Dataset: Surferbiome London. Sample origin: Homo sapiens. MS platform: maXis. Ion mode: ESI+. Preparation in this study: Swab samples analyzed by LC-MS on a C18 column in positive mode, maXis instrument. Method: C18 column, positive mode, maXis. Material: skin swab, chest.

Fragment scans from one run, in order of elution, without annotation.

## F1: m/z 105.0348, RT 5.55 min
84.522 : 5
85.545 : 12
85.803 : 1
105.034 : 100

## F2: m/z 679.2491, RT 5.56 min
121.100 : 5
133.070 : 4
145.051 : 4
147.118 : 5
151.116 : 4
163.074 : 5
204.181 : 4
337.104 : 39
338.109 : 13
355.282 : 5
363.206 : 5
365.136 : 100
365.191 : 6
365.231 : 4
365.266 : 4
366.141 : 19
367.147 : 6
540.528 : 4
662.437 : 5
676.383 : 5
677.382 : 6
677.418 : 9

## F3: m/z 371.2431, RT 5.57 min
97.100 : 26
118.091 : 16
125.100 : 22
127.111 : 20
132.103 : 30
135.080 : 15
148.972 : 14
149.059 : 36
153.090 : 21
161.097 : 14
165.090 : 14
171.102 : 16
173.138 : 16
255.237 : 22
261.122 : 15
268.266 : 47
286.116 : 15
296.230 : 16
307.235 : 15
353.229 : 22
359.168 : 17
371.244 : 100

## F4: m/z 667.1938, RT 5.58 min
97.036 : 9
149.060 : 9
201.125 : 9
206.157 : 9
314.197 : 9
322.236 : 9
331.200 : 10
337.108 : 15
337.149 : 14
339.209 : 9
339.288 : 14
350.192 : 9
351.118 : 9
353.080 : 100
353.211 : 12
354.086 : 30
355.081 : 9
355.145 : 13
355.245 : 10
646.427 : 10
664.407 : 11
665.373 : 11

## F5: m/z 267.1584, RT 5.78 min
79.885 : 10
81.071 : 13
97.103 : 9
98.987 : 12
105.070 : 12
123.081 : 10
135.135 : 9
146.927 : 10
147.119 : 10
147.875 : 9
163.115 : 9
175.150 : 10
194.227 : 10
195.143 : 10
209.125 : 9
226.250 : 9
233.128 : 12
241.169 : 10
249.152 : 9
249.181 : 15
251.225 : 12
267.158 : 100

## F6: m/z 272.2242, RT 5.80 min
83.087 : 52
90.056 : 100
95.087 : 41
113.114 : 42
125.141 : 41
149.062 : 66
191.052 : 42
193.192 : 38
207.215 : 37
209.154 : 51
217.257 : 39
219.209 : 49
227.193 : 37
235.209 : 58
237.154 : 38
242.124 : 37
253.119 : 37
253.219 : 74
255.198 : 39
255.229 : 37
265.189 : 40
272.224 : 67

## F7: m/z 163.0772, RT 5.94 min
81.075 : 2
83.088 : 2
90.073 : 2
91.054 : 1
94.019 : 1
102.094 : 2
104.935 : 1
105.034 : 50
105.958 : 2
106.037 : 4
106.118 : 1
114.910 : 1
118.992 : 1
120.938 : 1
131.049 : 2
137.102 : 1
139.169 : 2
145.115 : 2
155.883 : 2
163.078 : 100

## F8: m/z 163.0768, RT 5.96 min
84.996 : 5
91.059 : 4
95.101 : 3
105.035 : 75
105.141 : 2
105.958 : 2
106.037 : 11
106.062 : 5
130.971 : 4
138.987 : 5
163.077 : 100

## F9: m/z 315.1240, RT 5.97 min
88.078 : 3
90.056 : 2
97.065 : 1
105.034 : 8
106.040 : 2
106.088 : 15
125.099 : 2
149.061 : 100
149.085 : 3
150.065 : 16
151.091 : 1
161.083 : 1
181.165 : 1
183.089 : 1
217.081 : 2
242.118 : 1
255.124 : 1
255.234 : 4
279.231 : 2
298.279 : 2
313.173 : 2
313.231 : 3

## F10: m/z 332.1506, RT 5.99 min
87.046 : 2
88.962 : 2
89.069 : 2
105.034 : 12
105.049 : 2
123.055 : 2
149.031 : 2
149.061 : 100
150.065 : 13
151.063 : 2
165.068 : 2
181.082 : 2
216.116 : 3
234.161 : 2
237.219 : 2
271.228 : 3
271.296 : 2
277.255 : 2
278.216 : 2
310.676 : 3
315.123 : 3
319.714 : 2

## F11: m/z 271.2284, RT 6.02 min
90.057 : 50
93.073 : 38
123.115 : 41
129.058 : 47
149.059 : 85
151.111 : 37
156.144 : 41
167.105 : 38
178.088 : 41
179.145 : 39
205.194 : 37
211.136 : 45
212.122 : 41
217.190 : 37
225.231 : 39
237.141 : 45
240.065 : 40
245.068 : 41
253.219 : 65
254.173 : 39
254.224 : 38
271.229 : 100

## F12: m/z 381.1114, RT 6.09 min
85.031 : 9
102.066 : 9
105.033 : 10
111.083 : 11
127.076 : 9
138.100 : 9
153.125 : 9
189.005 : 10
206.200 : 10
235.169 : 8
264.923 : 10
271.195 : 9
272.187 : 8
312.231 : 9
317.125 : 8
341.239 : 8
342.205 : 8
355.823 : 10
365.278 : 17
379.257 : 10
379.373 : 10
381.111 : 100

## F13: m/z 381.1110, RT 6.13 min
77.038 : 10
85.071 : 9
107.086 : 9
111.114 : 11
125.097 : 10
146.886 : 8
151.114 : 10
159.001 : 10
173.133 : 11
177.116 : 7
204.144 : 12
207.146 : 11
211.015 : 12
267.209 : 8
275.078 : 10
319.203 : 10
363.251 : 8
363.311 : 20
364.326 : 12
365.277 : 7
379.292 : 7
381.113 : 100

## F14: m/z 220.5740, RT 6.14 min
99.083 : 29
105.035 : 100
106.036 : 21
117.022 : 15
124.965 : 13
130.987 : 13
149.023 : 13
151.073 : 11
160.993 : 15
163.009 : 18
163.077 : 53
175.000 : 10
178.999 : 17
181.007 : 11
197.013 : 23
199.013 : 12
200.066 : 15
209.065 : 52
212.105 : 12
215.027 : 38
216.022 : 17
218.074 : 23

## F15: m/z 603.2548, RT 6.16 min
89.061 : 6
116.080 : 3
127.112 : 3
133.087 : 6
177.114 : 5
177.137 : 3
227.126 : 4
243.104 : 6
261.113 : 12
262.120 : 5
270.844 : 3
297.172 : 3
338.102 : 3
365.136 : 100
366.139 : 31
367.147 : 5
369.220 : 4
408.217 : 3
425.341 : 3
525.330 : 4
585.378 : 4
593.825 : 3

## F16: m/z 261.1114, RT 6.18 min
95.090 : 8
105.033 : 9
105.078 : 9
107.084 : 11
119.089 : 11
119.133 : 9
123.119 : 7
130.081 : 8
163.113 : 7
165.089 : 7
209.076 : 6
209.151 : 7
219.213 : 7
225.178 : 6
226.154 : 6
227.167 : 9
242.093 : 10
242.192 : 7
243.102 : 8
245.134 : 6
259.147 : 9
261.112 : 100

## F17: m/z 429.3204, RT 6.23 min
81.071 : 5
89.059 : 5
132.127 : 5
149.138 : 5
163.079 : 9
186.122 : 6
199.154 : 6
233.078 : 5
235.209 : 5
237.188 : 5
259.077 : 5
272.116 : 5
275.154 : 6
282.092 : 5
293.199 : 6
302.214 : 5
345.294 : 5
377.672 : 5
427.140 : 5
427.307 : 12
427.346 : 5
429.322 : 100

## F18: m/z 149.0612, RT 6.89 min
84.048 : 4
99.137 : 7
105.035 : 24
149.061 : 100

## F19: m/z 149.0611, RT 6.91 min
77.003 : 4
94.857 : 5
105.034 : 25
106.036 : 11
149.059 : 100

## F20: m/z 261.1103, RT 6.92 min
95.051 : 9
99.079 : 3
109.097 : 5
116.994 : 1
125.092 : 7
127.110 : 5
147.136 : 6
161.131 : 7
164.986 : 5
166.984 : 5
193.085 : 6
199.027 : 5
207.134 : 8
225.151 : 6
243.161 : 5
251.044 : 7
259.220 : 3
261.111 : 100

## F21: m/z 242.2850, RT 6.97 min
81.071 : 14
93.067 : 17
96.091 : 15
99.115 : 14
101.069 : 17
109.066 : 15
115.074 : 16
117.988 : 19
121.100 : 15
135.119 : 15
136.119 : 15
143.109 : 25
157.161 : 16
163.074 : 15
165.076 : 15
171.134 : 17
185.154 : 24
200.970 : 17
201.198 : 16
205.196 : 22
223.209 : 28
242.286 : 100

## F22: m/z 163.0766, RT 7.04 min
92.025 : 9
98.961 : 11
102.865 : 17
105.036 : 100
106.034 : 26
127.041 : 27
131.979 : 16
145.041 : 26
147.079 : 25
149.009 : 17
163.077 : 90

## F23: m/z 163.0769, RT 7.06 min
77.045 : 18
87.974 : 5
105.034 : 100
106.037 : 19
122.069 : 20
126.969 : 6
145.955 : 16
163.076 : 97

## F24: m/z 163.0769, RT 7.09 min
91.057 : 32
91.977 : 9
105.033 : 94
105.054 : 22
134.967 : 17
163.078 : 100

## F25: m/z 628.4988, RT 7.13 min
89.063 : 5
99.121 : 4
133.068 : 4
133.087 : 12
197.107 : 4
234.090 : 5
301.847 : 4
319.153 : 4
415.262 : 5
421.226 : 7
430.372 : 6
524.833 : 4
545.404 : 100
545.477 : 7
546.406 : 46
547.405 : 10
548.427 : 5
611.476 : 9
611.547 : 4
612.469 : 5
625.704 : 4
628.499 : 32

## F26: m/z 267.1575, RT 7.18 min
88.924 : 12
105.031 : 7
109.070 : 15
137.134 : 9
138.069 : 8
156.109 : 6
167.143 : 10
207.203 : 11
209.096 : 8
218.051 : 11
218.137 : 6
220.802 : 12
231.174 : 10
233.151 : 7
233.185 : 10
243.108 : 7
249.111 : 11
249.148 : 19
250.220 : 8
251.208 : 10
265.152 : 9
267.158 : 100

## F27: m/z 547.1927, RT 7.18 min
166.086 : 4
187.098 : 3
202.070 : 4
226.121 : 4
233.079 : 9
243.155 : 3
252.173 : 4
279.237 : 3
298.173 : 4
311.188 : 6
312.201 : 4
317.047 : 4
321.889 : 4
337.105 : 100
338.108 : 22
339.108 : 4
371.389 : 4
424.742 : 3
526.286 : 4
538.284 : 3
545.301 : 4
545.398 : 30

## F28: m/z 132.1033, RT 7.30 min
86.099 : 81
86.122 : 17
100.958 : 17
109.021 : 17
110.036 : 5
111.022 : 24
112.017 : 20
118.968 : 12
132.104 : 100

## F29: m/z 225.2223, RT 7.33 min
81.069 : 47
82.073 : 42
83.084 : 48
84.084 : 48
85.102 : 97
95.087 : 50
97.113 : 45
109.103 : 100
111.122 : 63
137.139 : 47
157.982 : 44
163.090 : 56
163.120 : 69
165.130 : 45
171.083 : 47
191.110 : 47
200.976 : 49
201.004 : 43
207.206 : 56
209.152 : 67
210.170 : 46
225.225 : 93

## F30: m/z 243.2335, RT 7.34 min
83.087 : 4
85.104 : 8
89.060 : 3
89.076 : 3
97.103 : 5
99.118 : 5
103.077 : 10
107.087 : 5
115.072 : 3
117.091 : 7
125.097 : 8
129.095 : 5
131.107 : 6
146.133 : 3
151.112 : 4
159.142 : 4
183.212 : 3
205.182 : 3
205.205 : 3
207.136 : 3
209.116 : 4
243.234 : 100

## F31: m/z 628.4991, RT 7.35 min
95.084 : 13
127.146 : 13
151.110 : 13
177.112 : 24
178.112 : 13
192.001 : 14
231.201 : 14
239.145 : 14
261.183 : 13
265.167 : 15
283.155 : 23
321.158 : 15
329.302 : 13
337.104 : 39
349.274 : 18
467.373 : 14
545.395 : 35
546.401 : 20
572.417 : 17
611.477 : 51
626.436 : 15
628.501 : 100

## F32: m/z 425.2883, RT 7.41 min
108.888 : 4
124.078 : 7
125.139 : 4
127.027 : 4
147.086 : 5
173.162 : 5
180.991 : 12
183.043 : 4
183.107 : 4
195.095 : 5
209.156 : 5
215.132 : 5
229.054 : 5
229.156 : 4
231.219 : 4
267.154 : 5
307.106 : 5
359.273 : 4
361.889 : 4
383.228 : 6
423.259 : 8
425.289 : 100

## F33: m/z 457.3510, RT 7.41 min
121.107 : 9
126.079 : 10
129.094 : 8
130.142 : 9
137.060 : 9
138.060 : 11
157.987 : 7
211.136 : 7
217.031 : 7
239.167 : 8
246.261 : 8
268.191 : 7
269.218 : 8
282.299 : 8
297.171 : 8
313.267 : 8
336.802 : 7
397.377 : 10
423.343 : 9
455.336 : 10
455.842 : 8
457.349 : 100

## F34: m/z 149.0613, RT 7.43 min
77.931 : 6
93.963 : 8
105.035 : 27
106.038 : 5
116.971 : 5
126.057 : 3
129.027 : 5
149.062 : 100

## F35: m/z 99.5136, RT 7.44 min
99.521 : 100

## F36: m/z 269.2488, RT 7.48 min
85.103 : 36
95.087 : 35
107.095 : 31
109.101 : 45
111.116 : 47
121.100 : 42
125.096 : 36
129.095 : 36
137.132 : 30
139.114 : 48
143.105 : 40
149.131 : 32
153.131 : 55
167.144 : 47
181.158 : 51
182.169 : 37
185.153 : 56
195.176 : 43
209.191 : 33
233.230 : 54
251.240 : 71
269.249 : 100

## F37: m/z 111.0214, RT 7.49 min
88.004 : 96
88.025 : 100
93.048 : 59
97.009 : 53
97.030 : 83
101.120 : 20
106.013 : 97
109.020 : 70

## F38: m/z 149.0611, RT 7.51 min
82.976 : 9
105.034 : 26
107.086 : 6
116.973 : 7
122.075 : 9
122.865 : 5
149.061 : 100

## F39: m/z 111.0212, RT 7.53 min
77.999 : 100
87.002 : 75
88.892 : 90
89.012 : 58
97.009 : 86
99.008 : 61
99.940 : 22
101.004 : 27
108.985 : 43

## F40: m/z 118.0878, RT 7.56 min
117.967 : 21
118.065 : 12
118.088 : 100
118.126 : 20

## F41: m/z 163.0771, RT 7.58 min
105.036 : 100
123.050 : 14
131.051 : 14
138.961 : 15
163.078 : 83

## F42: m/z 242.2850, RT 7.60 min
85.103 : 8
99.046 : 7
99.082 : 9
101.062 : 3
103.080 : 12
106.036 : 9
109.104 : 9
126.103 : 7
139.113 : 5
163.077 : 7
171.976 : 6
177.224 : 7
201.029 : 8
205.194 : 9
205.821 : 12
207.143 : 8
225.142 : 12
226.163 : 10
239.013 : 8
242.285 : 100

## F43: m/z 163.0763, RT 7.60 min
105.034 : 81
106.040 : 24
119.889 : 25
143.964 : 31
163.077 : 100

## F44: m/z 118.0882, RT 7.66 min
79.875 : 12
102.058 : 10
118.087 : 100

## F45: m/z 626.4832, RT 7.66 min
93.075 : 22
125.061 : 24
151.081 : 23
174.142 : 23
215.144 : 29
242.115 : 21
267.154 : 21
283.171 : 38
283.263 : 100
284.268 : 23
315.192 : 21
337.106 : 33
343.326 : 23
365.131 : 25
415.246 : 22
421.240 : 22
482.484 : 23
545.404 : 52
609.457 : 29
610.476 : 21
623.380 : 47
626.484 : 58

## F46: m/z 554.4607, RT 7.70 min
87.046 : 29
89.060 : 32
131.076 : 18
133.090 : 63
141.165 : 21
169.193 : 21
177.114 : 25
183.110 : 17
217.107 : 17
242.282 : 20
251.165 : 16
291.216 : 17
294.004 : 17
295.203 : 17
299.295 : 23
327.203 : 17
333.222 : 17
353.079 : 19
355.066 : 23
537.437 : 61
538.439 : 57
554.464 : 100

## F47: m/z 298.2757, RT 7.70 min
81.071 : 7
95.087 : 7
97.101 : 5
109.102 : 6
113.141 : 4
123.122 : 5
125.097 : 5
145.126 : 8
169.152 : 4
178.157 : 4
188.183 : 4
221.235 : 4
239.238 : 61
240.240 : 10
253.220 : 4
257.249 : 100
258.252 : 38
275.259 : 22
275.319 : 4
276.261 : 6
277.267 : 4
298.273 : 4

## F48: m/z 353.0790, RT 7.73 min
86.059 : 40
110.109 : 35
113.076 : 36
121.107 : 38
126.001 : 32
128.152 : 39
175.153 : 37
184.077 : 29
207.100 : 38
234.048 : 45
252.284 : 36
281.264 : 30
291.087 : 30
306.243 : 29
313.298 : 37
331.305 : 39
348.752 : 39
351.002 : 33
351.137 : 39
351.211 : 100
351.248 : 38
353.078 : 36

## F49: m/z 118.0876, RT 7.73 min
100.111 : 12
105.178 : 13
107.737 : 14
118.088 : 100

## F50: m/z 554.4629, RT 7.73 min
89.058 : 52
133.089 : 63
171.117 : 45
175.132 : 40
177.115 : 58
213.233 : 43
221.962 : 42
239.188 : 40
241.145 : 43
243.282 : 39
253.115 : 46
254.290 : 50
261.116 : 42
291.214 : 50
299.273 : 39
337.106 : 65
403.292 : 45
459.240 : 48
519.311 : 62
537.440 : 47
549.397 : 39
554.467 : 100

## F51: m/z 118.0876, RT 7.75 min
97.880 : 12
103.099 : 13
118.088 : 100

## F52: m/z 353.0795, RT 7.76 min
87.045 : 47
99.042 : 70
103.054 : 65
107.091 : 54
109.106 : 65
113.076 : 64
121.085 : 58
122.949 : 59
133.098 : 44
221.071 : 51
227.211 : 49
243.177 : 52
284.246 : 54
297.710 : 56
301.257 : 63
313.294 : 88
319.089 : 56
331.303 : 92
334.210 : 45
337.303 : 44
351.172 : 93
351.215 : 100

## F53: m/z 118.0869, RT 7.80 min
117.100 : 19
117.962 : 9
118.087 : 100

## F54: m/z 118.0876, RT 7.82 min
94.034 : 13
118.088 : 100

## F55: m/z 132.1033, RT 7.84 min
86.098 : 50
86.907 : 4
87.098 : 5
89.005 : 10
100.958 : 9
101.018 : 13
103.930 : 7
111.021 : 39
112.018 : 12
113.015 : 8
118.964 : 8
132.103 : 100

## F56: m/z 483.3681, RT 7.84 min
89.070 : 11
93.071 : 14
97.103 : 16
107.084 : 11
125.097 : 11
126.099 : 11
131.069 : 12
133.089 : 24
137.132 : 21
171.100 : 14
177.112 : 16
181.122 : 11
199.123 : 14
227.133 : 12
248.049 : 12
287.688 : 13
341.238 : 13
352.064 : 13
473.669 : 14
481.346 : 30
481.429 : 12
483.369 : 100

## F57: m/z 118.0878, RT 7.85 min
102.066 : 17
118.088 : 100

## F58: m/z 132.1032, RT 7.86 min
84.113 : 6
86.098 : 32
88.004 : 11
100.014 : 12
100.908 : 2
105.072 : 7
111.023 : 22
112.021 : 13
113.017 : 11
115.965 : 9
116.971 : 11
118.970 : 4
119.011 : 3
120.025 : 12
125.961 : 7
126.971 : 5
132.103 : 100

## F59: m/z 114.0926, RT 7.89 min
113.074 : 18
113.095 : 13
113.112 : 11
114.092 : 100

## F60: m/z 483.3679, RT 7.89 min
115.110 : 27
118.916 : 34
121.100 : 53
125.099 : 26
133.105 : 27
160.123 : 27
173.115 : 33
173.135 : 27
200.198 : 29
226.109 : 32
229.084 : 28
235.083 : 27
283.179 : 32
287.894 : 29
362.233 : 33
425.341 : 42
427.245 : 31
438.353 : 26
463.360 : 25
465.386 : 28
481.351 : 34
483.362 : 100

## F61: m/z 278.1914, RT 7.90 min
117.069 : 32
117.098 : 21
128.080 : 18
149.021 : 23
169.092 : 15
178.083 : 20
179.084 : 16
183.132 : 22
191.088 : 25
195.932 : 17
203.083 : 13
204.104 : 22
205.108 : 23
207.117 : 11
218.113 : 17
223.165 : 14
233.134 : 35
233.173 : 19
235.138 : 16
235.940 : 12
276.173 : 15
278.193 : 100

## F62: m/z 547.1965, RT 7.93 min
107.087 : 5
121.103 : 5
123.055 : 5
129.095 : 6
135.085 : 5
151.084 : 6
181.104 : 5
205.083 : 6
212.236 : 5
233.082 : 33
234.081 : 9
261.115 : 6
308.158 : 6
337.107 : 100
337.950 : 5
338.111 : 27
339.300 : 6
381.161 : 5
416.209 : 5
501.323 : 5
511.446 : 5
527.398 : 6

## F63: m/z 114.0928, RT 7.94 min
96.095 : 12
97.062 : 11
114.091 : 100
